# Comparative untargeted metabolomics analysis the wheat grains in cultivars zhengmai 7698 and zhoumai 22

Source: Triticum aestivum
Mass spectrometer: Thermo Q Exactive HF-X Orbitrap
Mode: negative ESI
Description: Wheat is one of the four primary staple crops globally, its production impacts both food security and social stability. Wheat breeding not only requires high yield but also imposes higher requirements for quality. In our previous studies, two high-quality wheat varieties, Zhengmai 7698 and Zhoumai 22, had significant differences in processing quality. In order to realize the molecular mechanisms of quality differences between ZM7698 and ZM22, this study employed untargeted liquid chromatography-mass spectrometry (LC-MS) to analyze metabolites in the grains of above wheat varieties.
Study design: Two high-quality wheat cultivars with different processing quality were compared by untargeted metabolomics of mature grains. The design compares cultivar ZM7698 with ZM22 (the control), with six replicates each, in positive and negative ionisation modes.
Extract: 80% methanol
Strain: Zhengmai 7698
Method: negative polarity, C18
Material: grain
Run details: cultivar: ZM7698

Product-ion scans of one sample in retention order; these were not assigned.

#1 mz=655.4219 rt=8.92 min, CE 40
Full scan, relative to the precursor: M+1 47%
- 33-100%: 655.4282; 301.0102; 59.0132; 300.9691; 277.1833; 437.2593
- 8-33%: 223.0870; 184.1038; 102.9984

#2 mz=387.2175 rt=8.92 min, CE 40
- 33-100%: 213.7738; 387.2179; 372.1942; 112.9846; 191.0708
- 8-33%: 300.9869; 114.9902; 217.0531; 136.0173; 250.9673
- 0-8%: 326.9929; 369.2114; 71.0262; 188.9301; 173.0621; 366.9939

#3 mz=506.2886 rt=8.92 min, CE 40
- 33-100%: 279.2334; 281.2398; 300.9869; 280.2370
- 8-33%: 241.2211; 78.9585; 438.2687; 152.9968
- 0-8%: 278.2251; 85.0652; 325.7227; 280.2683

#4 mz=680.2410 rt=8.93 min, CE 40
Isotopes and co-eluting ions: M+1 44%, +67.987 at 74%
- 33-100%: 301.0004; 476.2863; 279.2365
- 8-33%: 544.2656; 78.9588; 130.0538; 210.1026

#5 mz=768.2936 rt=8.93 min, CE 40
- 33-100%: 279.2328; 281.2481; 280.2363
- 8-33%: 78.9578; 301.0081
- 0-8%: 168.0444; 112.9850; 300.9663

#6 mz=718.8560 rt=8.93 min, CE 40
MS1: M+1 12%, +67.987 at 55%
- 33-100%: 301.0008; 710.8303
- 8-33%: 91.1004; 147.1845; 260.0058; 67.9124; 62.0621; 50.9342

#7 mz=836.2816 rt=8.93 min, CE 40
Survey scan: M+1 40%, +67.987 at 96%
- 33-100%: 213.4102; 300.9804
- 8-33%: 213.4361; 112.9855
- 0-8%: 62.4591; 98.6859; 62.4561; 347.7448; 62.1763

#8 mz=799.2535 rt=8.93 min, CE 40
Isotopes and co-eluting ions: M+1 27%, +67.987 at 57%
- 33-100%: 301.0059
- 8-33%: 700.0897; 224.1262; 632.9540; 229.9021; 367.3839

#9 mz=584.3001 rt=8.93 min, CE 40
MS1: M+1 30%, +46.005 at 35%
- 33-100%: 300.9941; 174.9557; 312.2950; 146.9617; 175.9605
- 8-33%: 242.9447; 243.9485; 101.8932; 480.4707; 132.1710

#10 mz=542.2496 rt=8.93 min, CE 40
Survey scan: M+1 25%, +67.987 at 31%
- 33-100%: 152.9946; 542.2513; 78.9578
- 8-33%: 300.9751; 455.2227; 117.0355

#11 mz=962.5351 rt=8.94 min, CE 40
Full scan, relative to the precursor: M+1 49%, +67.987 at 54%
- 33-100%: 300.9902; 112.9856
- 8-33%: 710.6614; 654.7891; 228.1521; 536.0598; 269.0254

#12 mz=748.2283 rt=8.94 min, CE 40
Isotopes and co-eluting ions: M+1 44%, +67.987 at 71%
- 33-100%: 300.9711; 279.2360; 301.0150; 476.2840; 112.9851; 78.9582; 710.6287
- 8-33%: 280.2398; 373.7503; 568.1074; 133.8442; 61.0234; 601.2690; 544.2744; 533.2469; 441.7805; 161.0839; 157.1907

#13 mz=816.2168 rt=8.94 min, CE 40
- 33-100%: 214.8798
- 8-33%: 300.9786; 279.2360; 440.1676; 87.9933
- 0-8%: 559.7106; 547.4632; 142.0144; 113.1087; 216.0768; 241.1821

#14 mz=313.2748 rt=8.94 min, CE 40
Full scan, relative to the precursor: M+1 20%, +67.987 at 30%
- 33-100%: 313.2744
- 0-8%: 91.0209; 301.0072; 273.0000; 267.2741; 295.2690; 74.9899; 176.9616; 300.9656; 252.9921; 244.9866; 311.2629; 174.9577; 292.9850; 233.0055; 281.0224

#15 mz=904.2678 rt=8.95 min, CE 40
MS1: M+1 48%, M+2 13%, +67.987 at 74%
- 33-100%: 300.9849; 710.6711
- 8-33%: 510.2158; 169.1231; 76.9730

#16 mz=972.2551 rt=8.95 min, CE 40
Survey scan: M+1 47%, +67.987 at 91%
- 33-100%: 300.9797
- 8-33%: 715.2258; 301.0217; 715.0696; 112.9848; 605.4114; 158.9320; 69.9167
- 0-8%: 93.1151

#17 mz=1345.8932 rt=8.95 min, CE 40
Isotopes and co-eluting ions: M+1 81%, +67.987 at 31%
- 33-100%: 216.2558; 279.2330; 504.3110
- 8-33%: 300.9893; 216.2310; 766.5355; 129.0925; 263.2447; 103.8935

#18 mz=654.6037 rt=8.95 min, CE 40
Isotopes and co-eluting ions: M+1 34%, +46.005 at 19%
- 33-100%: 654.6047
- 8-33%: 214.7574; 300.9748; 309.3184; 195.1747; 208.2233; 112.1434

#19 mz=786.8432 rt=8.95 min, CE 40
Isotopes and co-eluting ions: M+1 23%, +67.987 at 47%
- 33-100%: 300.9809
- 8-33%: 216.9278; 253.9606; 199.0247; 300.9156

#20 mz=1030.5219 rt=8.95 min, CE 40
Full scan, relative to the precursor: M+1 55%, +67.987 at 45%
- 33-100%: 300.9741; 112.9858
- 8-33%: 301.0198; 710.8231; 464.1048; 247.1560; 227.0451

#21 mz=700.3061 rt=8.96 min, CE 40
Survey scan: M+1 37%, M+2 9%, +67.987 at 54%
- 33-100%: 112.9844; 300.9870
- 8-33%: 493.2651; 511.8770; 194.1012; 180.9733; 623.0648; 315.2672; 62.0058

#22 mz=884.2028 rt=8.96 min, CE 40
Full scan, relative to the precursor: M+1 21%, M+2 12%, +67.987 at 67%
- 33-100%: 300.9943
- 8-33%: 79.0843; 120.8362; 422.4634; 372.4285; 459.9748

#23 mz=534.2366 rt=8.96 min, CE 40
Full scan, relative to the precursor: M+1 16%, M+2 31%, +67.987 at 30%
- 33-100%: 279.2332; 476.2785; 534.2369
- 8-33%: 78.9577; 300.9738; 196.0397; 301.0150; 312.2957
- 0-8%: 140.0117; 152.9954; 279.2010; 67.0704

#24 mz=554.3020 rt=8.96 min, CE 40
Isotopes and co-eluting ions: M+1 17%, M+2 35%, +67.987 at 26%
- 33-100%: 279.2332; 504.3113; 301.0059
- 8-33%: 300.9630
- 0-8%: 239.9936; 56.0854

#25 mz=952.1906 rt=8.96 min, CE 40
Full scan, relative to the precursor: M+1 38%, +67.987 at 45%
- 33-100%: 301.0042; 766.0043; 191.2366
- 8-33%: 277.9064

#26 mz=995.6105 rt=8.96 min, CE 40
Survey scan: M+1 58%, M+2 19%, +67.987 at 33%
- 33-100%: 476.2782; 279.2330; 215.9249
- 8-33%: 215.8987; 300.9824; 78.9582
- 0-8%: 382.8685; 196.0392; 892.7912; 600.5479; 602.1730; 181.2322; 91.1116

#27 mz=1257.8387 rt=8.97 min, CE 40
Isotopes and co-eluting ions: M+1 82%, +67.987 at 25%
- 33-100%: 476.2791; 279.2328
- 8-33%: 300.9783
- 0-8%: 196.0372; 301.0204; 710.3764; 140.0108; 710.5150; 1014.8760; 245.7407; 751.5165

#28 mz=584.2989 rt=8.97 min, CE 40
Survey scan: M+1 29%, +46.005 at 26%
- 33-100%: 300.9864; 312.2916
- 8-33%: 146.9610; 174.9562; 242.9477; 175.9593; 549.8077; 338.7574; 73.8758

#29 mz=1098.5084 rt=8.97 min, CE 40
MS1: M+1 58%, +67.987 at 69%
- 33-100%: 300.9810; 112.9855; 301.0310
- 8-33%: 300.9151; 443.1608; 711.7197

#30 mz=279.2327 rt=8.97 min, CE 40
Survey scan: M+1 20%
- 33-100%: 279.2330
- 0-8%: 261.2266
